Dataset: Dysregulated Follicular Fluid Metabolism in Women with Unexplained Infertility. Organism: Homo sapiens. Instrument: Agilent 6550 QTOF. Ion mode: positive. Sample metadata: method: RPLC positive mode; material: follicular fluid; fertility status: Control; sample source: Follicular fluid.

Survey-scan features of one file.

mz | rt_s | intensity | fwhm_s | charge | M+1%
159.0744 | 1222 | 1.1e3 | 80 | - | -
201.0716 | 1222 | 4.8e2 | 16 | - | -
187.0247 | 1222 | 4.4e2 | 19 | - | -
102.9680 | 1222 | 4.0e2 | 13 | - | -
126.9665 | 1222 | 3.9e2 | 33 | - | -
301.1384 | 1222 | 3.7e2 | 18 | - | -
197.0778 | 1225 | 7.1e2 | 11 | - | -
233.0759 | 1225 | 4.9e2 | 14 | - | -
286.9298 | 1225 | 4.2e2 | 11 | - | -
165.1256 | 1225 | 4.1e2 | 9 | - | -
205.0472 | 1225 | 4.0e2 | 21 | - | -
119.0581 | 1226 | 1.3e3 | 6 | - | -
146.0589 | 1226 | 1.1e3 | 132 | - | -
209.9596 | 1226 | 8.0e2 | 140 | - | -
165.0517 | 1226 | 7.4e2 | 70 | - | -
116.9699 | 1226 | 6.1e2 | 96 | - | -
144.9939 | 1226 | 5.0e2 | 46 | - | -
215.0560 | 1226 | 4.4e2 | 9 | - | -
434.8538 | 1226 | 4.1e2 | 38 | - | -
342.1357 | 1226 | 3.6e2 | 23 | - | -
115.0751 | 1227 | 5.2e2 | 26 | - | -
298.0118 | 1227 | 4.7e2 | 33 | - | -
148.0380 | 1227 | 4.4e2 | 22 | - | -
263.2341 | 1227 | 3.9e2 | 15 | - | -
255.0997 | 1228 | 5.9e2 | 66 | - | -
200.0907 | 1228 | 4.2e2 | 30 | - | -
160.0157 | 1228 | 3.9e2 | 18 | - | -
417.1258 | 1228 | 3.7e2 | 19 | - | -
115.9796 | 1228 | 3.6e2 | 18 | - | -
120.0888 | 1229 | 9.1e2 | 20 | - | -
147.1135 | 1229 | 5.2e2 | 47 | - | -
209.1516 | 1229 | 4.9e2 | 15 | - | -
129.0678 | 1229 | 4.8e2 | 39 | - | -
205.0826 | 1229 | 4.7e2 | 15 | - | -
162.0721 | 1229 | 4.7e2 | 4 | - | -
145.1005 | 1229 | 4.4e2 | 28 | - | -
196.0618 | 1229 | 4.1e2 | 31 | - | -
166.0509 | 1230 | 5.5e2 | 15 | - | -
139.9986 | 1230 | 4.9e2 | 12 | - | -
197.0319 | 1230 | 3.7e2 | 14 | - | -
213.0699 | 1230 | 3.3e2 | 15 | - | -
260.0578 | 1230 | 3.3e2 | 4 | - | -
231.0822 | 1231 | 4.8e2 | 27 | - | -
234.1124 | 1231 | 4.3e2 | 17 | - | -
132.8992 | 1231 | 3.5e2 | 6 | - | -
237.1092 | 1232 | 5.4e2 | 45 | - | -
157.9748 | 1232 | 4.4e2 | 25 | - | -
211.0182 | 1232 | 4.2e2 | 14 | - | -
191.9156 | 1232 | 3.9e2 | 10 | - | -
374.9763 | 1232 | 3.7e2 | 28 | - | -
129.9324 | 1232 | 3.3e2 | 16 | - | -
279.2286 | 1234 | 6.4e2 | 47 | - | -
139.9614 | 1234 | 5.6e2 | 37 | - | -
160.0943 | 1234 | 4.7e2 | 18 | - | -
236.0631 | 1234 | 4.6e2 | 12 | - | -
197.0762 | 1234 | 4.6e2 | 24 | - | -
175.9942 | 1234 | 4.3e2 | 16 | - | -
163.1128 | 1234 | 3.5e2 | 20 | - | -
139.0156 | 1234 | 3.5e2 | 26 | - | -
242.8699 | 1234 | 3.3e2 | 13 | - | -
118.0637 | 1236 | 6.3e2 | 7 | - | -
237.0586 | 1236 | 4.0e2 | 12 | - | -
334.9462 | 1236 | 3.9e2 | 26 | - | -
125.0947 | 1237 | 9.7e2 | 35 | - | -
153.0600 | 1237 | 7.2e2 | 22 | - | -
144.9805 | 1237 | 6.7e2 | 91 | - | -
161.0940 | 1237 | 3.9e2 | 15 | - | -
149.0637 | 1238 | 7.2e2 | 9 | - | -
241.0090 | 1238 | 5.7e2 | 49 | - | -
255.1028 | 1238 | 5.5e2 | 8 | - | -
100.0480 | 1238 | 4.9e2 | 17 | - | -
141.0895 | 1238 | 4.3e2 | 68 | - | -
360.7001 | 1238 | 3.9e2 | 44 | - | -
154.0863 | 1238 | 3.6e2 | 6 | - | -
182.0148 | 1238 | 3.3e2 | 21 | - | -
135.0425 | 1239 | 2.0e3 | 68 | - | -
187.0002 | 1239 | 6.4e2 | 42 | - | -
245.1004 | 1239 | 4.1e2 | 27 | - | -
170.0454 | 1239 | 3.7e2 | 13 | - | -
482.6327 | 1240 | 3.5e2 | 18 | - | -
169.0843 | 1241 | 6.7e2 | 59 | - | -
316.9656 | 1241 | 5.7e2 | 13 | - | -
258.0405 | 1241 | 5.5e2 | 48 | - | -
207.0783 | 1241 | 3.8e2 | 4 | - | -
119.0577 | 1242 | 1.4e3 | 14 | - | -
209.9561 | 1242 | 4.6e2 | 24 | - | -
361.9745 | 1242 | 4.4e2 | 31 | - | -
149.1308 | 1242 | 3.6e2 | 15 | - | -
215.0733 | 1243 | 6.1e2 | 13 | - | -
146.9764 | 1243 | 5.2e2 | 18 | - | -
102.9683 | 1243 | 5.1e2 | 31 | - | -
156.9601 | 1243 | 4.7e2 | 15 | - | -
163.0348 | 1245 | 1.2e3 | 74 | - | -
133.9711 | 1245 | 9.3e2 | 94 | - | -
171.0583 | 1245 | 5.9e2 | 22 | - | -
117.0199 | 1245 | 4.8e2 | 32 | - | -
230.0861 | 1245 | 4.6e2 | 9 | - | -
225.1459 | 1245 | 3.5e2 | 12 | - | -
117.9541 | 1245 | 3.3e2 | 16 | - | -
128.0681 | 1248 | 9.1e2 | 34 | - | -
